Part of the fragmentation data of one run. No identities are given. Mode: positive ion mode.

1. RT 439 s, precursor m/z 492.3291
85.1022 = 90
89.0579 = 110
109.0918 = 71
113.0600 = 69
133.0837 = 108
166.0921 = 71
237.2258 = 100
283.2649 = 999
284.2633 = 177
297.2500 = 94
375.3120 = 75
455.3437 = 80
468.8375 = 75
490.3820 = 143

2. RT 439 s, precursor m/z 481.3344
89.0565 = 153
124.9424 = 79
133.0853 = 224
162.0227 = 75
166.0927 = 64
171.1390 = 61
177.1096 = 131
221.1409 = 120
239.2494 = 114
283.2627 = 999
284.2668 = 359
393.7641 = 72
437.7176 = 66
479.3196 = 110

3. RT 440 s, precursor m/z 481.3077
85.0626 = 54
89.0601 = 47
133.0861 = 76
147.1169 = 49
171.1141 = 47
226.1918 = 87
240.2479 = 63
283.2620 = 378
291.8700 = 54
359.2552 = 54
461.3858 = 59
479.3257 = 66
479.3541 = 81
481.3063 = 999

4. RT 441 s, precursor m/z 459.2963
89.0598 = 123
131.0832 = 89
161.0587 = 89
177.1110 = 230
199.1696 = 126
203.1200 = 141
203.1798 = 89
221.1360 = 175
283.2602 = 548
329.7277 = 106
337.2531 = 126
396.3587 = 100
411.3112 = 100
459.2970 = 999

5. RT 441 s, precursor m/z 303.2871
80.0479 = 999
107.0669 = 186
123.1185 = 164
206.1529 = 171
242.2879 = 224
257.2191 = 216
301.1190 = 246

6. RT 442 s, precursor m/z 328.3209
84.0847 = 59
88.0738 = 47
95.0865 = 68
97.1052 = 77
111.1126 = 45
117.0536 = 40
118.0904 = 52
119.0573 = 54
123.1170 = 43
174.9974 = 67
310.3112 = 322
311.3002 = 90
313.2921 = 81
328.3220 = 999

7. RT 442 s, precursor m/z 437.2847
83.0107 = 33
89.0574 = 64
98.9831 = 167
125.1377 = 33
133.0836 = 49
175.1146 = 42
177.1118 = 32
267.1852 = 32
283.2681 = 94
284.2672 = 72
317.2442 = 63
377.2712 = 180
435.3178 = 106
437.2861 = 999

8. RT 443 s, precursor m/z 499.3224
81.0683 = 137
95.0873 = 224
146.0923 = 115
149.1326 = 149
219.2092 = 115
261.2567 = 178
262.2668 = 95
321.2823 = 136
339.2889 = 82
381.3092 = 158
441.3206 = 161
496.3401 = 92
497.3501 = 235
499.3249 = 999

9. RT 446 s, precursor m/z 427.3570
109.1000 = 118
157.1080 = 68
163.1167 = 68
165.0914 = 999
166.0901 = 119
176.1575 = 65
179.1073 = 79
188.1146 = 91
203.1039 = 79
205.1170 = 71
322.3077 = 73
409.3488 = 81
425.3122 = 71
427.3520 = 819

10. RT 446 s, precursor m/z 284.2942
109.0984 = 40
163.1455 = 87
207.1071 = 61
211.1481 = 83
218.8275 = 38
242.2854 = 243
279.9106 = 66
282.2345 = 66
284.2961 = 999

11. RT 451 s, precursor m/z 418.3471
95.0840 = 90
103.0509 = 87
137.0572 = 454
159.1222 = 187
163.1498 = 97
177.0915 = 401
178.0960 = 167
189.1253 = 104
191.0884 = 160
223.1163 = 94
255.2303 = 220
400.2704 = 110
400.3312 = 999
401.3354 = 230

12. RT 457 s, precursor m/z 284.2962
83.0812 = 54
88.0732 = 52
139.0728 = 59
149.0978 = 61
233.2680 = 56
284.2982 = 999

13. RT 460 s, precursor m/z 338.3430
95.0835 = 86
97.0997 = 136
125.1300 = 176
128.1049 = 124
133.0997 = 124
137.1292 = 68
140.0679 = 70
185.1750 = 75
196.1326 = 75
237.2216 = 79
282.8590 = 99
307.0450 = 70
321.2881 = 104
338.3433 = 999

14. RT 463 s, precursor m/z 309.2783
97.0974 = 79
117.0899 = 79
129.0682 = 56
183.1133 = 66
196.8604 = 41
198.1329 = 84
209.1140 = 77
218.8678 = 84
219.8723 = 77
268.3047 = 56
272.8828 = 54
275.1989 = 56
293.2868 = 87
309.2802 = 999

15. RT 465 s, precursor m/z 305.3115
80.0481 = 999
134.0933 = 233
159.0670 = 205
171.9801 = 224
207.1977 = 327
212.2345 = 233
237.7941 = 383
299.7056 = 159
303.0515 = 168

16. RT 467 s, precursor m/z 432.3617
98.9807 = 64
145.1000 = 29
151.0735 = 383
152.0767 = 26
165.1650 = 29
177.0919 = 53
191.1035 = 69
205.1234 = 26
280.7927 = 27
413.3522 = 41
414.3488 = 999
415.3522 = 274
416.3612 = 30
432.3637 = 64

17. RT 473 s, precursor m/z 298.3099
81.0695 = 27
95.0819 = 34
98.0963 = 23
98.1102 = 26
108.0912 = 20
114.0902 = 16
116.1051 = 24
127.0166 = 28
254.2754 = 19
256.2639 = 999
257.2669 = 212
258.2755 = 45
289.9268 = 20
298.3117 = 888

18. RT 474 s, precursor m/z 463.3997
89.0572 = 444
103.0752 = 99
133.0849 = 859
149.1367 = 97
177.1087 = 143
195.1234 = 140
221.1414 = 205
239.1505 = 435
267.2529 = 99
311.2932 = 477
312.2940 = 138
345.2715 = 168
405.3012 = 122
463.4017 = 999

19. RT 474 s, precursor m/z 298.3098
84.0811 = 15
116.1072 = 67
172.1698 = 15
211.8017 = 22
229.2310 = 21
238.2577 = 37
239.8637 = 21
255.0501 = 29
256.2637 = 698
257.2670 = 273
258.2647 = 17
261.2289 = 18
280.2672 = 17
298.3111 = 999

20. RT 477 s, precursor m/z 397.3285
83.0856 = 72
84.0551 = 74
119.0842 = 67
121.1031 = 65
125.0969 = 59
135.1139 = 65
159.1166 = 84
163.1491 = 63
164.1490 = 55
185.1280 = 91
299.1609 = 70
311.2900 = 67
381.3179 = 114
397.3288 = 999

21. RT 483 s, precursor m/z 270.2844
97.0971 = 90
181.1545 = 62
270.2807 = 999

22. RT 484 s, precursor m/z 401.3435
89.0606 = 426
136.1222 = 439
137.1331 = 400
151.0942 = 453
160.1227 = 559
253.1944 = 999
299.1683 = 373
309.1983 = 400
311.2934 = 693
311.3192 = 466
359.2825 = 479
365.3184 = 426
383.3280 = 573
399.2723 = 453

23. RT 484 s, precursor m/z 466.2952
104.0760 = 224
126.0181 = 224
127.1490 = 251
135.1238 = 314
143.9817 = 440
163.1501 = 203
180.0429 = 224
223.0627 = 328
234.0733 = 259
283.2665 = 370
284.2700 = 196
323.2667 = 210
389.1489 = 224
466.3019 = 999

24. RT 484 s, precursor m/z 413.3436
109.0994 = 92
123.1127 = 69
124.1231 = 63
135.0758 = 65
151.1374 = 59
165.0854 = 65
179.1253 = 59
183.1842 = 61
191.1054 = 101
219.1443 = 61
395.3405 = 65
397.3449 = 197
404.0641 = 63
413.3423 = 999

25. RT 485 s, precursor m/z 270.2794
83.0800 = 20
84.0877 = 26
86.1022 = 38
117.0638 = 25
171.0819 = 14
172.1738 = 12
270.2796 = 999

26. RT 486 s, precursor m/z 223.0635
126.1120 = 87
137.9671 = 91
155.9687 = 83
177.9621 = 124
178.9612 = 173
179.9671 = 149
182.9577 = 83
191.0032 = 132
200.9748 = 87
205.1931 = 87
207.0317 = 442
208.0332 = 227
209.0085 = 178
223.0653 = 999

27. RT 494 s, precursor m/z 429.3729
109.0983 = 29
159.1148 = 30
163.1105 = 75
165.0890 = 366
166.0946 = 47
177.0912 = 38
178.0978 = 29
191.1043 = 67
205.1255 = 84
215.1438 = 41
411.3702 = 37
427.3031 = 71
427.3546 = 35
429.3739 = 999

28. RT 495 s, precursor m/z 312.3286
128.1059 = 37
186.1395 = 59
270.2776 = 54
270.3190 = 55
285.2803 = 35
300.7693 = 55
310.3122 = 152
312.3257 = 999

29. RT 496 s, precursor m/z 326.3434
98.9835 = 79
127.0413 = 99
133.0866 = 74
184.0704 = 66
186.1891 = 61
229.2000 = 76
256.2607 = 66
261.1717 = 64
269.2324 = 69
284.3011 = 84
286.2833 = 74
309.2039 = 81
324.3344 = 79
326.3399 = 999

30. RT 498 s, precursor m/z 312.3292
88.0736 = 761
116.1034 = 452
123.1154 = 595
130.1184 = 428
145.0990 = 500
162.8977 = 381
195.0919 = 595
215.1792 = 524
268.2957 = 452
270.2801 = 999
275.2681 = 405
296.2344 = 452

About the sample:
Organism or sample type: Homo sapiens
Instrument: maXis
Study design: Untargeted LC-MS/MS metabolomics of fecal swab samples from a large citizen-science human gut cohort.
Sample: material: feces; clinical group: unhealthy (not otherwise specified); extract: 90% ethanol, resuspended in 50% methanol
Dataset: AmericanGut3K dataset
Keywords: Fecal
